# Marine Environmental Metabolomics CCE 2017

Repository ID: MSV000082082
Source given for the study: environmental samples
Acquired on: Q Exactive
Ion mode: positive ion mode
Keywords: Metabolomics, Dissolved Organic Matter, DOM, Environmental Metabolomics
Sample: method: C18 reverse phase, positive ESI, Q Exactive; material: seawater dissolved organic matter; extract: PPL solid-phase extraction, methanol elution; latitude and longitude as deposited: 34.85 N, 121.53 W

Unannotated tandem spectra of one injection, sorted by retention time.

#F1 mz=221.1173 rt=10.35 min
137.060 / 10%
161.096 / 100%
165.055 / 71%
175.112 / 25%
179.107 / 59%
203.107 / 25%
221.117 / 76%

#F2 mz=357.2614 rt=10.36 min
233.026 / 44%
251.037 / 20%
275.036 / 24%
293.047 / 99%
296.294 / 17%
316.062 / 10%
357.261 / 100%

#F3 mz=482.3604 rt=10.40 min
86.097 / 11%
104.107 / 100%
125.000 / 6%
184.073 / 16%
482.361 / 24%

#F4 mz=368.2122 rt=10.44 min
95.086 / 93%
107.085 / 87%
109.100 / 86%
138.890 / 93%
273.705 / 100%
327.228 / 100%

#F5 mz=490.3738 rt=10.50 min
104.107 / 100%
132.102 / 19%
490.374 / 96%

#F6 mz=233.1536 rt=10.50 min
109.029 / 75%
145.101 / 3%
159.117 / 7%
173.097 / 3%
173.133 / 8%
177.091 / 6%
215.143 / 3%
217.159 / 9%
233.154 / 100%

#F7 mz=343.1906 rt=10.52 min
79.055 / 8%
81.070 / 29%
85.065 / 8%
91.054 / 9%
93.070 / 10%
95.049 / 8%
95.086 / 10%
105.034 / 79%
105.070 / 12%
107.049 / 7%
107.086 / 8%
109.101 / 12%
113.060 / 7%
119.086 / 8%
129.055 / 7%
131.086 / 11%
133.101 / 10%
143.086 / 8%
157.102 / 8%
159.117 / 10%
161.097 / 7%
163.076 / 100%
169.101 / 9%
197.132 / 7%
201.127 / 8%
209.133 / 9%
213.128 / 8%
223.149 / 8%
241.122 / 24%
269.156 / 8%
283.170 / 26%
311.164 / 35%
311.198 / 8%
325.179 / 9%
325.214 / 11%
343.188 / 74%

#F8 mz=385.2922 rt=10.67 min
81.070 / 2%
82.945 / 1%
91.054 / 1%
93.070 / 2%
95.086 / 2%
107.086 / 2%
109.101 / 2%
119.085 / 2%
135.117 / 3%
145.101 / 2%
147.117 / 1%
155.107 / 3%
159.117 / 1%
171.118 / 2%
173.096 / 1%
324.328 / 2%
349.235 / 3%
367.227 / 2%
385.292 / 100%

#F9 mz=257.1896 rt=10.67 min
93.070 / 6%
95.086 / 18%
105.070 / 17%
107.086 / 13%
109.101 / 5%
119.086 / 12%
121.101 / 9%
123.080 / 23%
125.096 / 8%
131.086 / 52%
133.101 / 31%
135.117 / 50%
137.096 / 5%
145.101 / 34%
147.117 / 7%
157.101 / 10%
159.117 / 16%
161.133 / 33%
162.140 / 10%
171.117 / 16%
173.097 / 7%
173.133 / 100%
183.117 / 4%
187.112 / 5%
187.148 / 12%
197.132 / 4%
199.148 / 7%
201.127 / 15%
215.180 / 26%
229.195 / 8%
239.179 / 6%
257.190 / 50%

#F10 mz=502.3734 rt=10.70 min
85.101 / 25%
87.044 / 9%
89.060 / 100%
93.070 / 8%
121.065 / 56%
133.086 / 62%
135.080 / 7%
147.081 / 14%
149.096 / 10%
165.091 / 41%
177.113 / 23%
209.118 / 13%
247.206 / 26%
271.155 / 6%
291.232 / 42%
315.181 / 5%
335.259 / 6%
359.207 / 56%
447.347 / 6%
485.348 / 36%

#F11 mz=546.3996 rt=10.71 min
76.887 / 4%
81.070 / 4%
85.101 / 20%
87.044 / 8%
89.060 / 100%
95.086 / 7%
107.070 / 4%
112.896 / 5%
121.065 / 43%
130.050 / 6%
133.086 / 66%
134.081 / 8%
135.081 / 16%
144.066 / 9%
147.080 / 7%
149.096 / 16%
163.113 / 8%
165.091 / 29%
177.113 / 19%
182.074 / 4%
190.072 / 8%
193.123 / 5%
196.120 / 5%
209.118 / 16%
247.205 / 9%
291.231 / 38%
403.236 / 28%
459.249 / 5%
479.177 / 5%
529.373 / 22%

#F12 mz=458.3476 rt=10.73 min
81.070 / 5%
85.101 / 22%
89.060 / 87%
99.044 / 4%
109.102 / 4%
121.065 / 90%
121.101 / 5%
133.086 / 70%
147.080 / 9%
149.096 / 15%
165.091 / 60%
177.112 / 8%
209.118 / 26%
227.128 / 8%
247.207 / 5%
282.150 / 5%
291.231 / 23%
311.294 / 4%
315.180 / 100%
418.352 / 4%
441.319 / 33%
447.340 / 5%
448.355 / 5%

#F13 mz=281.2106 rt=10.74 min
81.070 / 82%
83.086 / 53%
85.065 / 10%
85.101 / 24%
87.044 / 9%
91.055 / 8%
93.070 / 35%
95.086 / 100%
97.065 / 12%
97.101 / 54%
105.070 / 13%
107.086 / 25%
109.065 / 10%
109.101 / 75%
111.117 / 12%
113.096 / 12%
119.086 / 33%
121.101 / 36%
123.081 / 9%
123.117 / 29%
127.112 / 13%
133.101 / 23%
135.117 / 36%
137.133 / 27%
147.081 / 8%
147.117 / 22%
149.133 / 23%
161.096 / 13%
171.117 / 9%
172.097 / 10%
175.148 / 9%
189.164 / 22%
221.134 / 8%
223.149 / 8%
249.186 / 35%
263.237 / 10%

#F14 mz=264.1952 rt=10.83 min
137.047 / 27%
152.071 / 95%
264.196 / 100%

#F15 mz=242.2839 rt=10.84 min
85.101 / 13%
88.076 / 1%
102.092 / 1%
242.284 / 100%

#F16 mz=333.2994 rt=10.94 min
85.101 / 52%
89.060 / 100%
107.070 / 8%
133.086 / 24%
151.097 / 66%

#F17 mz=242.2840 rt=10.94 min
85.101 / 14%
142.181 / 1%
242.284 / 100%

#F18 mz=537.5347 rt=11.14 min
281.295 / 31%
282.279 / 100%
299.305 / 27%
537.535 / 8%

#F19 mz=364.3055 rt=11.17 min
85.102 / 19%
89.060 / 82%
107.071 / 6%
133.086 / 30%
151.097 / 100%
179.092 / 12%
319.284 / 34%
347.280 / 5%

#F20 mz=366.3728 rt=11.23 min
79.055 / 5%
81.070 / 38%
83.086 / 73%
85.101 / 17%
86.060 / 6%
86.097 / 5%
93.070 / 8%
95.086 / 61%
97.065 / 20%
97.101 / 67%
99.117 / 4%
100.076 / 23%
104.007 / 4%
107.086 / 26%
109.101 / 26%
111.081 / 24%
111.117 / 35%
114.092 / 19%
121.101 / 27%
123.117 / 17%
128.107 / 10%
135.117 / 39%
138.171 / 4%
139.112 / 5%
149.132 / 30%
152.045 / 4%
163.148 / 16%
177.164 / 8%
205.196 / 6%
212.201 / 6%
268.820 / 5%
307.937 / 4%
331.335 / 41%
349.347 / 47%
366.373 / 100%

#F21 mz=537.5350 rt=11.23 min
281.295 / 27%
282.279 / 100%
299.305 / 20%
537.536 / 6%

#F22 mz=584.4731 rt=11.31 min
85.101 / 16%
87.044 / 4%
89.060 / 100%
97.101 / 5%
117.091 / 5%
133.086 / 62%
177.112 / 20%
285.279 / 11%
371.227 / 5%
567.448 / 13%

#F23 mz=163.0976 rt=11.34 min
79.029 / 4%
81.045 / 38%
82.053 / 42%
95.060 / 9%
97.076 / 5%
98.071 / 8%
121.076 / 4%
122.071 / 100%
123.079 / 33%
136.087 / 32%
140.082 / 33%
163.098 / 79%

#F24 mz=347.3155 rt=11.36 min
85.101 / 14%
89.060 / 100%
107.070 / 7%
133.086 / 20%
151.097 / 30%

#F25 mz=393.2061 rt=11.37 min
116.053 / 55%
172.116 / 100%
204.088 / 22%

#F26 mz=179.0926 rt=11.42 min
95.060 / 23%
120.056 / 7%
137.082 / 100%
179.093 / 16%

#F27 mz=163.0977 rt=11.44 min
79.029 / 4%
81.045 / 43%
82.053 / 38%
95.060 / 11%
97.076 / 4%
122.071 / 100%
123.079 / 33%
136.087 / 34%
140.082 / 24%
163.098 / 79%

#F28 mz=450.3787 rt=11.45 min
283.263 / 100%
305.247 / 49%
322.274 / 12%
337.273 / 29%

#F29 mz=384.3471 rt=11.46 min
81.070 / 14%
83.086 / 32%
85.101 / 10%
93.070 / 5%
95.086 / 20%
97.065 / 4%
97.101 / 29%
100.076 / 12%
107.086 / 10%
109.101 / 20%
111.081 / 9%
111.117 / 18%
114.091 / 11%
121.101 / 14%
123.117 / 11%
125.096 / 8%
125.132 / 8%
128.107 / 10%
135.117 / 22%
149.133 / 13%
303.303 / 21%
321.316 / 31%
338.342 / 100%

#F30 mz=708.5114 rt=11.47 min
327.079 / 7%
383.141 / 22%
439.203 / 55%
495.266 / 100%
496.268 / 7%
497.271 / 5%
551.329 / 46%
553.333 / 5%
607.391 / 60%
609.395 / 5%
663.454 / 44%

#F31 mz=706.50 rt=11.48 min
327.077 / 11%
383.141 / 25%
439.203 / 58%
495.266 / 100%
551.329 / 43%
607.392 / 47%
663.455 / 30%

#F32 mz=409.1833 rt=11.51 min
116.053 / 73%
172.116 / 100%
204.088 / 21%

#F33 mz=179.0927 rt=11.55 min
95.060 / 25%
120.056 / 7%
137.082 / 100%
179.093 / 15%

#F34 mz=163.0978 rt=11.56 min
81.045 / 37%
82.053 / 33%
95.060 / 11%
97.076 / 6%
98.071 / 8%
122.071 / 100%
123.079 / 31%
136.087 / 34%
140.082 / 26%
163.098 / 81%

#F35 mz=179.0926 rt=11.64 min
95.060 / 24%
120.056 / 7%
137.082 / 100%
179.093 / 17%

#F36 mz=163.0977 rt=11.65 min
79.029 / 4%
81.045 / 36%
82.053 / 38%
95.060 / 12%
97.076 / 8%
98.071 / 7%
122.071 / 100%
123.079 / 30%
136.087 / 33%
140.082 / 29%
163.098 / 90%

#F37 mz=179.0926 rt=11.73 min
95.060 / 26%
120.056 / 6%
137.082 / 100%
179.093 / 16%

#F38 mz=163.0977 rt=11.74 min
81.045 / 38%
82.053 / 40%
95.060 / 11%
97.076 / 5%
98.072 / 6%
122.071 / 100%
123.079 / 32%
136.087 / 32%
140.082 / 29%
163.098 / 88%

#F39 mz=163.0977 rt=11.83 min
81.045 / 34%
82.053 / 35%
95.061 / 10%
97.076 / 8%
98.071 / 6%
122.071 / 100%
123.079 / 28%
136.087 / 36%
140.082 / 26%
163.098 / 78%

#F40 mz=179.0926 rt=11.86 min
95.060 / 21%
120.056 / 6%
137.082 / 100%
179.093 / 17%
